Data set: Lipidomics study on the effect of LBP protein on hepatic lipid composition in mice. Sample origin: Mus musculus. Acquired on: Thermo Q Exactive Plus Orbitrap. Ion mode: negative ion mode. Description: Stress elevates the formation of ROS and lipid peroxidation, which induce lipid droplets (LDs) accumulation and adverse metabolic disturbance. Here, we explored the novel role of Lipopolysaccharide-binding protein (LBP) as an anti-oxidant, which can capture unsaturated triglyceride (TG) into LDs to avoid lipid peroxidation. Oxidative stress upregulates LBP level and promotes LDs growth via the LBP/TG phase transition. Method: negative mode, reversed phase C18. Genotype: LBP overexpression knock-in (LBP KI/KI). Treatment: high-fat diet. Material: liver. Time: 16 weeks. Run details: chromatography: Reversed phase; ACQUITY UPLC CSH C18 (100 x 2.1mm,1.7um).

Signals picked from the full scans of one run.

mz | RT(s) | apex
801.608 | 616 | 1.6e5
980.532 | 616 | 1.4e5
301.538 | 617 | 1.6e5
561.485 | 617 | 1.3e5
1194.521 | 617 | 6.8e4
403.261 | 617 | 4.8e4
318.735 | 619 | 1.9e5
306.935 | 619 | 1.3e5
320.884 | 619 | 1.1e5
341.106 | 619 | 4.6e4
626.533 | 620 | 3.1e5
310.929 | 620 | 3.0e5
326.901 | 620 | 2.3e5
367.904 | 620 | 1.5e5
226.964 | 620 | 1.1e5
304.912 | 620 | 1.1e5
258.914 | 620 | 1.1e5
294.951 | 620 | 8.8e4
203.058 | 620 | 8.7e4
280.936 | 620 | 8.6e4
335.889 | 620 | 6.6e4
886.549 | 620 | 6.5e4
700.525 | 620 | 5.2e4
536.501 | 621 | 1.5e5
257.174 | 621 | 1.1e5
457.314 | 621 | 7.7e4
215.066 | 621 | 6.2e4
270.214 | 621 | 5.4e4
1096.517 | 623 | 1.8e5
215.017 | 623 | 1.4e5
1170.523 | 623 | 1.4e5
726.541 | 623 | 1.1e5
958.532 | 623 | 1.0e5
828.570 | 623 | 6.7e4
1050.523 | 623 | 5.8e4
329.231 | 623 | 4.9e4
847.576 | 624 | 2.4e5
944.566 | 624 | 1.9e5
912.496 | 624 | 1.9e5
207.904 | 624 | 1.7e5
